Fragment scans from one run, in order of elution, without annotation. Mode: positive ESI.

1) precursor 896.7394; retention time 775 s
125.118 3
133.084 4
148.076 3
149.126 4
163.079 3
164.096 3
167.138 4
183.209 7
226.948 6
249.105 4
265.153 4
283.175 5
283.262 100
284.264 31
285.217 4
285.266 4
320.236 3
327.280 5
415.346 6
487.343 4
539.236 12
539.307 3
540.248 7
541.237 4
570.270 4
615.260 5
616.259 3
654.497 3
680.453 3
695.551 5
893.540 4
893.715 9
894.567 7
894.636 4
894.699 5
896.738 43

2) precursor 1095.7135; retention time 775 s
99.039 4
238.165 4
249.114 7
293.130 12
311.143 5
318.133 4
342.162 5
422.292 4
423.209 4
439.404 4
445.315 5
513.390 7
514.398 6
549.289 6
557.418 4
558.417 6
666.555 6
683.925 5
730.935 5
780.614 6
790.874 4
859.478 4
896.595 4
993.575 4
1059.165 4
1090.768 7
1091.254 7
1092.147 5
1092.228 49
1092.542 4
1092.726 100
1093.230 64
1093.376 4
1093.747 38
1094.213 11
1095.711 89

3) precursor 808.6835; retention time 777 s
113.055 6
125.096 6
131.049 5
133.109 6
143.106 5
164.121 6
171.035 5
175.144 4
177.124 5
187.146 5
227.230 5
265.133 5
275.128 4
277.185 5
283.259 100
284.264 12
287.203 6
309.276 5
317.203 6
351.304 4
353.889 5
413.003 4
434.908 5
512.344 4
521.367 5
529.352 5
556.438 5
596.421 4
609.458 8
644.522 5
775.602 4
795.578 6
805.577 5
805.643 8
806.615 8
808.687 20

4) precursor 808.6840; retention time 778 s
119.083 5
131.078 3
133.096 3
151.136 3
163.109 3
177.091 4
183.130 3
184.071 3
199.153 4
203.174 4
234.031 3
283.224 3
283.261 100
283.327 4
284.213 3
284.267 19
285.264 7
293.214 3
301.011 3
315.175 3
315.193 4
327.295 3
369.201 3
395.364 4
415.342 5
457.357 4
525.351 3
569.407 3
637.489 4
643.534 5
671.527 3
750.531 3
805.592 8
805.674 10
806.613 7
808.679 16

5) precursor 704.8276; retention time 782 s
99.075 7
115.071 19
117.087 43
157.119 18
166.125 7
175.130 41
186.119 22
206.134 11
215.146 18
233.170 43
244.163 18
273.182 29
291.212 20
313.195 10
331.207 10
349.256 8
365.133 100
366.136 19
380.240 7
389.249 26
390.249 8
409.263 13
438.288 21
438.785 8
447.293 38
448.296 11
467.306 15
467.806 13
496.330 13
505.332 41
506.332 11
563.376 22
564.374 10
621.414 29
679.452 22
680.468 11

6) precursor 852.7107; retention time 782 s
133.084 3
157.094 2
177.109 3
227.233 3
233.171 2
283.260 100
284.262 11
285.272 6
327.284 2
337.099 4
415.348 2
565.420 3
782.571 2
849.651 2
850.675 4
852.712 30

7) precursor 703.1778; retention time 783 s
99.076 17
108.080 34
115.070 32
117.087 65
137.102 16
157.118 60
175.130 99
186.121 48
195.144 21
215.142 37
233.173 100
244.162 46
273.183 30
291.215 44
302.204 25
311.291 17
349.256 22
365.134 77
380.247 26
389.250 49
409.267 62
438.288 26
447.293 75
448.299 20
467.309 39
483.346 17
496.329 32
505.332 65
506.335 17
525.360 16
563.374 62
564.378 25
621.420 61
622.417 38
679.457 78
680.460 22

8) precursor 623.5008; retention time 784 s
122.091 6
125.089 8
151.141 6
163.093 8
175.027 6
193.117 6
218.919 6
226.940 7
239.178 6
251.124 7
254.243 6
255.225 5
257.265 6
263.950 7
265.254 8
284.171 6
284.264 6
285.180 6
306.197 6
307.156 8
309.168 9
311.196 100
312.214 7
325.197 9
334.239 9
337.100 19
341.208 6
343.226 8
352.893 6
468.393 7
485.399 6
609.458 6
619.550 9
620.511 14
621.524 12
623.496 46

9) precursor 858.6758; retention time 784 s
87.037 8
108.082 11
117.083 25
131.084 16
137.085 9
151.107 16
157.123 9
163.107 11
163.150 8
164.158 8
211.129 8
233.148 9
233.174 20
236.109 10
259.200 9
283.257 9
285.265 13
315.211 9
331.051 8
365.143 9
396.310 9
409.766 12
438.779 8
447.309 8
520.966 9
523.395 11
525.838 13
601.506 9
612.913 10
679.619 14
790.639 8
845.094 8
855.619 11
855.668 13
856.629 15
858.671 100

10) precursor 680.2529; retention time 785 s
337.103 45
338.107 8
365.133 100
366.137 20
367.139 2

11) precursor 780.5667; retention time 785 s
99.076 28
115.070 63
117.089 63
137.104 16
157.096 17
157.118 46
159.133 25
175.129 100
176.132 16
186.124 43
215.141 17
233.174 87
234.178 17
235.161 23
244.165 25
291.213 57
313.204 25
349.260 20
360.248 17
389.246 44
447.289 34
456.809 18
467.309 28
493.852 23
496.827 48
505.339 31
506.344 23
563.374 21
621.413 45
643.532 35
644.528 38
679.465 20
680.459 39
737.496 51
777.612 20
778.617 16

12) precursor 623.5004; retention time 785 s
105.068 10
115.039 6
123.143 9
165.070 8
179.106 9
208.887 6
213.170 8
219.172 9
224.087 10
225.158 7
226.949 8
237.167 8
253.964 6
283.161 10
297.234 6
299.161 8
309.169 8
311.194 100
312.201 23
312.315 7
313.204 10
315.199 9
317.882 6
337.100 11
338.196 10
341.205 10
343.217 10
345.331 8
352.797 14
357.345 6
365.146 8
603.540 7
620.523 27
621.487 10
621.537 13
623.502 66

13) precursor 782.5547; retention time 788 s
117.086 45
157.119 24
158.117 19
175.129 55
176.129 14
184.071 20
186.121 34
215.143 18
233.174 24
234.175 12
244.160 21
273.184 15
291.214 29
302.201 15
309.221 17
360.253 15
364.242 14
371.250 13
389.259 14
447.294 18
467.301 16
496.321 12
505.339 27
525.844 12
563.377 18
583.383 12
621.416 24
643.511 17
644.521 13
661.452 14
679.455 25
723.487 12
724.478 12
737.495 23
779.580 18
782.564 100

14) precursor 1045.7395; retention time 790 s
81.073 8
115.073 27
117.088 21
157.120 12
175.130 22
176.134 9
233.172 31
234.174 10
273.185 25
294.983 8
299.734 14
302.702 13
349.270 11
389.271 19
415.829 8
418.792 11
438.325 8
447.285 8
465.344 10
513.387 9
558.432 8
565.377 9
572.886 9
675.513 9
678.463 8
680.452 10
737.500 18
793.526 8
796.548 8
944.787 9
1041.757 12
1042.780 17
1043.271 15
1043.674 9
1043.774 25
1045.737 100

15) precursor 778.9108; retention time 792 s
117.086 28
157.115 17
163.145 22
175.129 100
195.053 16
195.143 27
200.947 19
215.148 17
233.171 58
234.169 16
260.185 17
262.198 17
270.710 19
272.217 16
291.221 17
304.216 15
380.760 27
389.257 26
393.961 16
429.280 16
447.294 48
456.328 24
465.338 16
473.836 16
505.340 47
563.374 40
572.739 18
583.393 21
621.430 29
629.433 22
639.004 16
679.460 34
723.490 38
737.490 26
757.553 18
758.544 18

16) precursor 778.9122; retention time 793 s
96.085 27
139.111 23
157.124 25
158.126 23
159.134 22
175.128 46
213.790 21
215.161 25
224.164 25
230.251 23
233.172 67
255.158 40
309.222 52
340.233 31
352.223 25
369.248 23
380.229 25
389.255 29
440.313 21
456.314 31
506.331 26
525.856 39
563.380 34
621.447 23
672.424 22
674.505 28
679.454 31
707.495 27
713.753 27
723.495 100
723.547 26
758.602 24
769.442 28
775.684 24
776.572 21
776.658 25

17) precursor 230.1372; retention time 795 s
84.056 9
93.064 6
104.040 6
105.041 9
107.056 82
108.059 12
109.072 12
114.032 6
119.054 9
121.071 11
124.085 100
125.090 7
130.066 8
131.064 9
132.070 9
140.058 20
146.078 6
147.089 22
148.085 31
149.079 42
149.148 9
155.053 5
157.058 6
158.068 8
170.067 6
171.074 9
172.083 38
174.098 7
175.084 6
189.109 22
190.115 10
191.081 8
214.089 9
215.131 5
216.137 9
230.137 41

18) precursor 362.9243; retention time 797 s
77.033 6
90.971 6
90.987 6
105.029 100
106.032 12
123.081 6
158.955 4
163.071 31
191.071 4
243.101 4
257.154 5
319.161 3

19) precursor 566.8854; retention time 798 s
90.973 11
130.965 5
133.085 8
158.959 46
184.120 6
224.017 5
226.946 100
227.947 6
246.944 9
251.100 5
253.932 6
254.128 6
254.250 7
280.906 10
294.933 5
306.895 7
309.161 5
337.103 22
342.885 5
362.943 8
366.137 10
370.170 5
414.166 5
515.671 9
516.166 5

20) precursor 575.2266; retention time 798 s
89.052 4
158.962 4
164.912 4
181.081 3
189.073 4
216.925 4
231.100 3
232.902 9
233.074 7
235.165 3
254.891 3
261.077 4
261.107 57
262.110 11
263.122 5
300.900 5
302.893 4
326.813 5
337.015 3
337.101 100
338.030 4
338.104 20
339.118 5
365.069 4
365.132 70
366.140 18
366.684 6
367.046 3
367.106 5
367.145 6
394.794 3
514.290 3

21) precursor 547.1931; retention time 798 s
184.070 3
226.950 3
233.075 15
234.075 3
237.105 2
248.903 2
272.945 2
337.103 100
338.102 19
346.939 3
355.286 3
364.871 3
365.134 2
370.250 4

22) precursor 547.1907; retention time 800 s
125.109 3
154.922 2
233.074 17
235.101 2
337.102 100
338.107 22
339.112 3
417.060 2

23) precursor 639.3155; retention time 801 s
117.957 7
149.909 6
211.072 6
232.088 6
246.116 6
264.264 9
266.959 5
295.132 8
300.856 7
323.138 5
325.196 100
326.201 39
327.200 5
337.102 61
337.151 6
337.332 7
338.105 15
339.116 12
384.742 5
385.237 5
388.826 5
441.265 5
460.138 7
488.799 5
533.843 5
569.309 6
578.779 6

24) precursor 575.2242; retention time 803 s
167.054 4
176.956 4
232.919 7
233.072 4
246.918 4
260.165 3
261.108 30
262.112 19
263.118 4
263.157 4
272.922 5
288.912 4
335.215 4
337.103 83
337.154 4
338.107 19
339.119 6
340.329 4
355.216 4
365.134 100
365.204 3
366.137 19
367.141 8
373.069 3
383.120 4
387.871 3
396.312 7
399.125 3
408.244 6
427.102 4
428.116 4
440.734 4
508.243 3
511.737 3
512.709 3
549.993 4

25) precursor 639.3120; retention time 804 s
150.061 4
195.006 5
203.114 7
214.917 6
216.022 4
221.132 6
250.929 5
265.169 4
325.198 100
326.208 8
327.192 4
337.104 68
338.107 16
340.290 7
365.128 6
382.903 5
383.084 5
399.135 5
406.859 4
420.761 4
431.489 5
437.866 4
442.862 4
443.164 4
484.673 5
484.840 5
498.805 5
508.917 7
510.483 4
513.179 4
573.777 4
594.735 5
594.923 5
607.205 5
613.063 4

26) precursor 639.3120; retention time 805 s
87.040 7
162.145 7
178.117 4
229.943 4
264.264 4
270.146 5
276.994 4
295.151 4
299.144 4
320.914 4
322.157 5
325.196 100
325.275 5
326.196 7
337.101 41
338.106 13
374.872 4
393.044 4
394.809 4
405.169 4
415.117 6
423.909 5
433.062 6
437.804 4
438.820 4
519.999 4
523.427 6
524.431 4
526.793 4
537.180 5
538.454 5
554.719 4
555.736 4
567.294 7
592.836 5
594.741 6

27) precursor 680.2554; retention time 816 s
337.103 46
338.106 9
339.108 3
365.134 100
366.137 29
367.145 3

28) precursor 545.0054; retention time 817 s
113.959 3
149.059 13
178.896 3
179.004 3
196.995 3
201.041 3
215.020 4
220.920 3
233.078 12
233.111 3
251.014 2
274.908 3
282.976 3
296.053 3
297.008 3
337.102 100
338.109 13
376.870 3
384.116 2
389.083 6
399.073 10
405.903 4
410.805 3
417.081 9
418.088 2
419.133 3
442.691 2
464.298 2
464.734 2
468.777 3
485.024 2
490.085 4
497.323 2
501.050 3
502.112 3
502.706 3

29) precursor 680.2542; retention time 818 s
337.104 40
338.104 9
365.134 100
366.136 24
367.139 4

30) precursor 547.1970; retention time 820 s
105.033 3
115.955 4
133.968 2
149.056 4
150.057 2
162.014 2
184.948 2
198.015 3
202.964 3
228.871 2
233.073 18
234.080 2
251.018 2
285.062 2
335.135 2
335.183 2
335.964 2
337.104 100
337.274 2
338.103 22
339.103 5
363.959 3
365.195 3
386.039 2
399.074 4
406.999 2
413.756 3
415.055 2
417.083 3
419.912 3
453.937 2
456.671 2
462.989 2
467.077 3
479.984 2
529.087 3

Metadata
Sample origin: Homo sapiens
Mass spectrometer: maXis
Study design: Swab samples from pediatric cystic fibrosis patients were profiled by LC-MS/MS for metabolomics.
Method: maXis LC-MS/MS
Clinical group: pediatric cystic fibrosis
Project: Pediatric CF samples
Tags: Cystic fibrosis, pediatric
Repository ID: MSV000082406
